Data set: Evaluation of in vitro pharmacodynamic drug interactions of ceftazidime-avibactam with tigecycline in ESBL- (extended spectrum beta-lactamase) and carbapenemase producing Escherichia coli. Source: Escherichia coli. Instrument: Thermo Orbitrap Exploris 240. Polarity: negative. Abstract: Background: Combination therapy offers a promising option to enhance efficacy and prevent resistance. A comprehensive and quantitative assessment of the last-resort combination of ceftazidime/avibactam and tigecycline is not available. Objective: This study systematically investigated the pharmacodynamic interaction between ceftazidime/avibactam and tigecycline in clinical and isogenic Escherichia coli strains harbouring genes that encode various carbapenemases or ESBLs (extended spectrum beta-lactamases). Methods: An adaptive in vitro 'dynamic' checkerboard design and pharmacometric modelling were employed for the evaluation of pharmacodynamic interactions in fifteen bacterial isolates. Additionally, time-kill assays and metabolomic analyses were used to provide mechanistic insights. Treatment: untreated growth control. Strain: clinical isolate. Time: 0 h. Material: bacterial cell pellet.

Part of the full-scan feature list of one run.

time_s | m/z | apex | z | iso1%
749 | 292.9237 | 5.9e5 | - | -
749 | 412.8829 | 3.0e5 | - | -
749 | 232.9026 | 1.3e5 | - | -
749 | 207.9923 | 1.2e5 | - | -
749 | 158.9256 | 1.2e5 | - | -
750 | 78.9591 | 2.0e6 | - | -
750 | 174.9471 | 7.3e5 | - | -
750 | 329.0759 | 2.2e5 | 1 | 11
750 | 428.8567 | 1.4e5 | - | -
750 | 334.8800 | 1.3e5 | - | -
750 | 296.8203 | 1.2e5 | - | -
750 | 231.0988 | 9.1e5 | 1 | 10
750 | 314.9057 | 4.5e5 | - | -
750 | 213.0883 | 4.3e5 | 1 | 13
750 | 254.9135 | 3.8e5 | - | -
750 | 271.0131 | 3.6e5 | 1 | 7
750 | 216.9286 | 3.6e5 | - | -
750 | 330.8796 | 1.5e5 | - | -
750 | 236.9029 | 1.5e5 | - | -
750 | 198.9181 | 1.5e5 | - | -
751 | 184.9586 | 1.1e6 | - | -
751 | 154.9823 | 4.8e5 | - | -
751 | 197.0127 | 2.3e5 | 1 | 7
752 | 61.0182 | 2.0e6 | - | -
753 | 61.0181 | 2.0e6 | - | -
753 | 80.9653 | 3.8e5 | - | -
753 | 434.8648 | 1.3e5 | - | -
753 | 195.9923 | 1.1e5 | - | -
753 | 179.0383 | 1.5e5 | - | -
753 | 257.9750 | 1.4e5 | - | -
755 | 61.0182 | 2.0e6 | - | -
755 | 141.0171 | 2.4e6 | - | -
755 | 336.8878 | 1.2e5 | - | -
757 | 83.0252 | 4.9e5 | - | -
757 | 315.0395 | 1.6e5 | - | -
757 | 272.8834 | 5.8e5 | - | -
758 | 61.0182 | 2.0e6 | - | -
758 | 116.9287 | 3.5e5 | - | -
758 | 106.0412 | 2.2e5 | - | -
758 | 192.9116 | 1.6e5 | - | -
758 | 273.8833 | 1.1e5 | 1 | 20
758 | 222.0080 | 1.1e5 | - | -
758 | 213.0077 | 4.3e5 | 1 | 5
758 | 146.0097 | 3.4e5 | - | -
758 | 217.0832 | 2.6e5 | 1 | 11
758 | 74.0248 | 2.2e5 | - | -
759 | 271.0131 | 3.7e5 | 1 | 12
760 | 155.0019 | 5.7e5 | - | -
760 | 150.9709 | 2.6e5 | - | -
760 | 198.9920 | 1.2e5 | - | -
760 | 191.0200 | 1.2e6 | - | -
760 | 267.0294 | 2.6e5 | 1 | 10
761 | 545.9812 | 1.2e5 | 1 | 13
762 | 61.0181 | 2.1e6 | - | -
762 | 89.0245 | 4.1e5 | 1 | 5
762 | 211.0032 | 3.0e5 | - | -
762 | 448.0046 | 1.9e5 | 1 | 14
762 | 62.7838 | 5.5e5 | - | -
762 | 587.0297 | 3.7e5 | 1 | 19
762 | 205.0355 | 1.7e5 | - | -
762 | 603.0037 | 1.6e5 | - | -
763 | 61.0181 | 2.1e6 | - | -
763 | 685.0063 | 1.6e5 | - | -
763 | 523.9994 | 1.2e5 | - | -
763 | 168.9814 | 7.8e5 | 1 | 3
764 | 147.0301 | 1.3e6 | - | -
764 | 133.0144 | 5.2e5 | - | -
764 | 163.0250 | 1.1e5 | - | -
765 | 618.0853 | 6.4e5 | 1 | 19
765 | 259.0226 | 2.6e5 | 1 | 7
765 | 179.0383 | 1.7e5 | - | -
767 | 322.0449 | 1.1e6 | 1 | 10
767 | 233.0781 | 4.9e5 | 1 | 9
768 | 141.0171 | 2.4e6 | - | -
768 | 61.0182 | 1.9e6 | - | -
769 | 124.0197 | 1.7e5 | - | -
770 | 366.9903 | 1.2e5 | - | -
770 | 83.0252 | 4.9e5 | - | -
770 | 106.0412 | 4.1e5 | - | -
770 | 246.0276 | 2.2e5 | - | -
770 | 269.0129 | 2.2e5 | - | -
771 | 141.0171 | 2.3e6 | - | -
772 | 61.0182 | 2.0e6 | - | -
772 | 200.9865 | 1.8e6 | 1 | 7
772 | 261.0382 | 1.3e6 | 1 | 6
772 | 156.9911 | 4.0e5 | - | -
775 | 338.5446 | 1.9e6 | 2 | 22
775 | 83.0252 | 5.5e5 | - | -
775 | 165.0195 | 5.0e5 | 1 | 7
775 | 141.0171 | 2.3e6 | - | -
775 | 61.0182 | 1.9e6 | - | -
775 | 678.0952 | 5.6e5 | 1 | 23
775 | 71.0139 | 3.7e5 | - | -
775 | 349.5357 | 1.1e5 | 2 | 25
776 | 115.0038 | 1.3e6 | 1 | 4
776 | 154.9658 | 8.7e5 | 1 | 2
777 | 259.0226 | 3.4e5 | 1 | 7
777 | 96.9697 | 1.0e6 | - | -
777 | 138.9709 | 7.4e5 | - | -
777 | 71.0139 | 5.3e5 | 1 | 4
778 | 141.0171 | 2.3e6 | - | -
779 | 61.0182 | 1.9e6 | - | -
780 | 289.0333 | 2.9e5 | 1 | 8
781 | 138.9708 | 1.7e6 | 1 | 2
782 | 129.0195 | 2.9e5 | - | -
782 | 173.0093 | 8.0e5 | - | -
783 | 106.0412 | 3.6e5 | - | -
783 | 65.0146 | 2.7e5 | - | -
785 | 194.9061 | 1.6e6 | - | -
785 | 129.0195 | 5.8e5 | 1 | 6
785 | 374.0635 | 2.3e5 | 2 | 28
785 | 210.9319 | 1.6e5 | - | -
785 | 111.0089 | 1.2e5 | - | -
785 | 173.0093 | 1.4e6 | 1 | 6
785 | 362.0515 | 3.0e5 | 1 | 12
785 | 172.9581 | 2.9e5 | - | -
786 | 639.1090 | 1.4e6 | 1 | 24
786 | 85.0296 | 2.1e5 | - | -
786 | 235.9538 | 2.0e5 | - | -
786 | 286.9122 | 1.8e5 | - | -
786 | 601.1623 | 1.7e5 | 1 | 23
787 | 61.0182 | 2.0e6 | - | -
787 | 194.9060 | 1.6e6 | - | -
787 | 89.0245 | 3.8e5 | - | -
787 | 313.9313 | 2.4e5 | - | -
787 | 203.0676 | 1.4e5 | - | -
787 | 242.1513 | 1.1e5 | 1 | 14
787 | 232.9249 | 1.2e5 | - | -
788 | 61.0182 | 2.0e6 | - | -
790 | 156.9911 | 3.8e5 | - | -
790 | 278.0007 | 2.1e5 | - | -
791 | 83.0252 | 4.6e5 | - | -
791 | 106.0412 | 2.6e5 | - | -
792 | 179.0384 | 1.8e5 | - | -
792 | 61.0182 | 1.8e6 | - | -
793 | 402.9957 | 7.5e5 | 1 | 9
796 | 250.9818 | 1.9e5 | - | -
797 | 60.0174 | 2.4e6 | 1 | 2
797 | 83.0252 | 5.1e5 | 1 | 4
797 | 106.0412 | 3.0e5 | 1 | 4
797 | 196.9945 | 1.4e5 | - | -
797 | 91.0303 | 1.2e5 | - | -
798 | 146.9662 | 5.3e5 | - | -
798 | 61.0182 | 1.8e6 | - | -
799 | 172.9581 | 3.5e5 | - | -
800 | 61.0182 | 2.0e6 | - | -
801 | 141.0171 | 2.1e6 | - | -
801 | 170.9430 | 2.2e5 | - | -
802 | 106.0412 | 3.6e5 | - | -
803 | 96.9602 | 6.8e5 | - | -
803 | 208.9348 | 4.4e5 | - | -
803 | 179.0383 | 1.6e5 | - | -
804 | 155.0020 | 6.3e5 | - | -
804 | 147.0301 | 2.0e5 | - | -
804 | 259.0461 | 1.1e6 | 1 | 9
804 | 133.0144 | 8.8e5 | - | -
804 | 116.9287 | 6.7e5 | - | -
805 | 195.9060 | 1.5e6 | 1 | 8
805 | 191.0200 | 1.4e6 | 1 | 5
805 | 236.9530 | 1.0e6 | 1 | 2
805 | 192.9116 | 4.7e5 | - | -
805 | 149.0093 | 4.3e5 | 1 | 6
805 | 196.8950 | 3.5e5 | - | -
805 | 182.9971 | 2.0e5 | - | -
805 | 205.0355 | 2.0e5 | - | -
805 | 196.9027 | 2.0e5 | 1 | 16
805 | 274.8725 | 1.6e5 | - | -
805 | 236.9882 | 1.5e5 | - | -
805 | 237.9530 | 1.4e5 | - | -
805 | 133.9919 | 1.4e5 | - | -
805 | 252.9831 | 1.4e5 | - | -
805 | 125.0246 | 1.2e5 | - | -
805 | 273.8911 | 1.2e5 | - | -
805 | 196.9047 | 1.1e5 | - | -
805 | 311.1689 | 1.1e5 | - | -
805 | 138.9708 | 2.5e5 | - | -
805 | 135.8950 | 1.4e5 | - | -
805 | 304.9793 | 1.2e5 | - | -
805 | 294.9936 | 1.2e5 | - | -
806 | 175.9372 | 3.9e5 | - | -
806 | 106.0412 | 2.6e5 | - | -
806 | 356.9904 | 2.2e5 | - | -
807 | 252.9149 | 2.2e6 | - | -
807 | 196.8855 | 1.5e6 | - | -
807 | 134.8948 | 1.4e6 | - | -
807 | 136.8919 | 4.0e5 | - | -
807 | 179.8828 | 3.3e5 | - | -
807 | 253.9145 | 2.2e5 | - | -
807 | 330.8924 | 2.1e5 | - | -
807 | 294.9618 | 1.2e5 | - | -
807 | 156.9271 | 1.1e5 | - | -
807 | 259.0226 | 6.6e5 | 1 | 7
808 | 61.0181 | 2.1e6 | - | -
808 | 259.8395 | 1.8e6 | - | -
808 | 216.9096 | 7.3e5 | - | -
808 | 195.9270 | 3.4e5 | - | -
808 | 176.9171 | 2.5e5 | - | -
808 | 232.8835 | 2.5e5 | - | -
808 | 260.8396 | 1.9e5 | 1 | 15
808 | 336.8592 | 1.8e5 | - | -
